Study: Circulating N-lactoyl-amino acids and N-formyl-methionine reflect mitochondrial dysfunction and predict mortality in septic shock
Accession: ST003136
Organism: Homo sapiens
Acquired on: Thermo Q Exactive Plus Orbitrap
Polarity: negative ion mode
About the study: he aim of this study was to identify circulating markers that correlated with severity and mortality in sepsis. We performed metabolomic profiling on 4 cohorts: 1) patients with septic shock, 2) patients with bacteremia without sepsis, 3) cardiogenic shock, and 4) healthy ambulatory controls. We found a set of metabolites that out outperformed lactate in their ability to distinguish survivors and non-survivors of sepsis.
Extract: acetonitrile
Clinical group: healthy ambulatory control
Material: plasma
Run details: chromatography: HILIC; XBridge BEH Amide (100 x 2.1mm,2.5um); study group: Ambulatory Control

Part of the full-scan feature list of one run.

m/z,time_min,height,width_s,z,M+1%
283.264,5.34,1.2e5,26,-,-
98.949,5.34,9.1e4,11,-,-
256.237,5.34,7.3e4,12,-,-
92.026,5.34,6.7e4,10,-,-
415.184,5.34,6.0e4,5,-,-
134.036,5.34,5.7e4,8,-,-
156.067,5.34,5.3e4,6,-,-
171.139,5.34,4.9e4,8,-,-
160.062,5.36,7.7e5,4,-,-
337.095,5.36,3.5e5,5,-,-
116.973,5.36,2.4e5,6,-,-
123.009,5.36,1.5e5,15,-,-
275.054,5.36,1.1e5,7,-,-
283.030,5.36,1.1e5,7,-,-
126.905,5.36,6.1e4,12,-,-
166.984,5.36,5.6e4,10,-,-
92.975,5.36,5.2e4,11,-,-
157.062,5.38,4.1e5,6,-,-
146.082,5.38,3.2e5,7,-,-
337.126,5.38,2.9e5,5,-,-
253.093,5.38,1.4e5,6,-,-
365.140,5.38,1.4e5,5,-,-
159.077,5.38,1.3e5,5,-,-
145.062,5.38,7.1e4,4,-,-
106.041,5.38,4.6e4,7,-,-
253.057,5.40,2.9e5,5,-,-
307.085,5.40,1.3e5,5,-,-
376.906,5.40,8.4e4,5,-,-
141.067,5.40,8.2e4,5,-,-
278.929,5.40,7.5e4,5,-,-
249.037,5.40,5.0e4,7,-,-
191.056,5.42,3.5e5,6,-,-
84.009,5.42,2.1e5,6,-,-
160.949,5.42,1.1e5,6,-,-
334.839,5.42,1.1e5,4,-,-
118.051,5.42,1.0e5,7,-,-
296.883,5.42,8.1e4,6,-,-
254.891,5.42,6.3e4,7,-,-
110.036,5.42,4.1e4,8,-,-
269.088,5.44,7.0e5,5,-,-
181.072,5.44,2.9e5,6,-,-
244.114,5.44,1.1e5,8,-,-
259.130,5.44,8.8e4,5,-,-
394.859,5.44,7.7e4,6,-,-
546.824,5.44,6.1e4,16,-,-
352.868,5.44,5.4e4,5,-,-
127.051,5.44,4.6e4,6,-,-
187.001,5.46,7.1e5,14,-,-
238.093,5.46,5.6e5,7,-,-
336.971,5.46,4.5e5,12,-,-
277.033,5.46,3.3e5,7,-,-
168.991,5.46,2.9e5,8,-,-
343.075,5.46,2.5e5,6,-,-
200.033,5.46,2.1e5,7,-,-
435.031,5.46,2.0e5,9,-,-
217.012,5.46,1.9e5,6,-,-
212.033,5.46,1.3e5,12,-,-
294.961,5.46,8.8e4,11,-,-
393.884,5.46,7.5e4,15,-,-
139.000,5.46,7.4e4,18,-,-
199.001,5.46,6.8e4,5,-,-
490.857,5.48,4.9e5,15,-,-
338.929,5.48,3.9e5,10,-,-
132.947,5.48,3.8e5,14,-,-
394.878,5.48,3.3e5,15,-,-
434.948,5.48,2.9e5,9,-,-
156.978,5.48,2.6e5,13,-,-
143.970,5.48,2.4e5,14,-,-
190.011,5.48,2.1e5,14,-,-
214.049,5.48,1.6e5,14,-,-
532.926,5.48,1.2e5,9,-,-
293.919,5.48,1.1e5,16,-,-
295.907,5.48,9.4e4,16,-,-
375.010,5.48,8.9e4,12,-,-
228.065,5.48,6.0e4,10,-,-
588.834,5.50,5.7e5,14,-,-
744.853,5.50,4.0e5,8,-,-
550.878,5.50,3.8e5,13,1,15
238.994,5.50,3.4e5,14,-,-
433.907,5.50,3.1e5,10,-,-
108.013,5.50,2.9e5,7,-,-
436.906,5.50,2.1e5,10,-,-
240.953,5.50,2.0e5,10,-,-
205.990,5.50,2.0e5,7,-,-
237.953,5.50,1.8e5,13,-,-
746.853,5.50,1.7e5,8,-,-
882.765,5.50,1.5e5,9,-,-
285.085,5.50,1.2e5,10,-,-
258.964,5.50,9.9e4,9,-,-
690.810,5.50,9.4e4,9,-,-
412.908,5.50,9.2e4,12,-,-
644.801,5.50,7.0e4,16,-,-
101.027,5.50,6.4e4,8,-,-
353.166,5.50,6.3e4,9,-,-
228.028,5.52,7.4e5,7,-,-
686.812,5.52,7.2e5,12,1,22
335.930,5.52,6.1e5,12,-,-
452.902,5.52,5.1e5,12,1,13
356.941,5.52,3.8e5,10,-,-
784.789,5.52,3.7e5,10,1,17
354.925,5.52,2.8e5,13,-,-
590.833,5.52,2.8e5,13,-,-
99.009,5.52,2.6e5,7,-,-
187.109,5.52,2.4e5,7,-,-
158.982,5.52,1.6e5,13,-,-
552.896,5.52,1.5e5,9,-,-
842.831,5.52,1.4e5,7,-,-
134.944,5.52,1.3e5,14,-,-
884.763,5.52,1.3e5,9,-,-
534.884,5.52,9.1e4,6,-,-
340.928,5.52,8.9e4,10,-,-
436.947,5.52,7.3e4,8,-,-
435.905,5.52,7.1e4,8,-,-
391.897,5.52,6.8e4,16,-,-
438.904,5.52,6.6e4,8,-,-
592.831,5.52,5.1e4,10,-,-
215.015,5.52,4.9e4,13,-,-
577.926,5.53,8.1e5,6,-,-
417.019,5.53,7.7e5,6,-,-
342.971,5.53,6.8e5,7,-,-
316.031,5.53,6.0e5,5,-,-
170.044,5.53,5.7e5,6,-,-
440.948,5.53,5.4e5,7,-,-
339.961,5.53,4.2e5,7,-,-
410.998,5.53,4.1e5,5,-,-
514.995,5.53,4.0e5,6,-,-
678.913,5.53,3.7e5,6,-,-
454.919,5.53,3.5e5,9,-,-
437.938,5.53,3.5e5,7,-,-
175.012,5.53,3.4e5,7,-,-
147.017,5.53,3.2e5,6,-,-
92.048,5.53,3.2e5,6,-,-
675.903,5.53,3.2e5,6,-,-
93.055,5.53,3.2e5,7,-,-
609.963,5.53,3.1e5,5,-,-
172.002,5.53,2.9e5,7,-,-
289.003,5.53,2.9e5,7,-,-
579.925,5.53,2.8e5,6,-,-
604.866,5.53,2.8e5,12,-,-
313.021,5.53,2.7e5,6,-,-
508.975,5.53,2.6e5,5,-,-
648.853,5.53,2.5e5,14,-,-
170.033,5.53,2.2e5,7,-,-
326.940,5.53,2.2e5,7,-,-
535.915,5.53,2.2e5,6,-,-
89.038,5.53,2.1e5,7,-,-
202.080,5.53,2.1e5,5,-,-
160.993,5.53,2.1e5,13,-,-
718.848,5.53,2.0e5,6,-,-
416.006,5.53,1.9e5,6,-,-
492.855,5.53,1.9e5,15,-,-
144.007,5.53,1.9e5,7,-,-
419.017,5.53,1.8e5,5,-,-
680.914,5.53,1.8e5,5,-,-
323.930,5.53,1.7e5,7,-,-
715.839,5.53,1.7e5,5,-,-
620.871,5.53,1.6e5,5,-,-
337.928,5.53,1.6e5,9,-,-
484.939,5.53,1.5e5,6,-,-
167.023,5.53,1.5e5,5,-,-
424.917,5.53,1.5e5,6,-,-
187.015,5.53,1.5e5,6,-,-
516.993,5.53,1.5e5,5,-,-
260.065,5.53,1.5e5,6,-,-
442.946,5.53,1.5e5,7,-,-
816.824,5.53,1.4e5,5,-,-
776.890,5.53,1.3e5,6,-,-
439.936,5.53,1.3e5,6,-,-
606.953,5.53,1.3e5,5,-,-
205.090,5.53,1.3e5,5,-,-
341.959,5.53,1.2e5,5,-,-
579.905,5.53,1.2e5,5,-,-
344.969,5.53,1.2e5,5,-,-
486.956,5.53,1.1e5,5,-,-
190.025,5.53,1.0e5,6,-,-
617.861,5.53,1.0e5,5,-,-
481.929,5.53,9.6e4,6,-,-
257.055,5.53,9.5e4,5,-,-
622.868,5.53,9.3e4,6,-,-
296.919,5.53,8.7e4,10,-,-
122.960,5.53,8.6e4,13,-,-
314.931,5.53,8.0e4,9,-,-
582.914,5.53,7.7e4,6,-,-
129.092,5.53,6.4e4,31,-,-
151.040,5.53,6.2e4,9,-,-
223.062,5.55,8.0e5,6,-,-
173.054,5.55,7.1e5,7,-,-
157.000,5.55,7.0e5,13,-,-
511.985,5.55,6.8e5,6,-,-
172.012,5.55,5.0e5,7,-,-
156.980,5.55,4.3e5,12,-,-
169.002,5.55,4.2e5,7,-,-
319.041,5.55,3.5e5,6,-,-
156.970,5.55,2.8e5,10,-,-
191.007,5.55,2.8e5,7,-,-
538.925,5.55,2.7e5,6,-,-
187.997,5.55,2.4e5,7,-,-
244.994,5.55,1.9e5,6,-,-
612.973,5.55,1.8e5,5,-,-
119.045,5.55,1.7e5,6,-,-
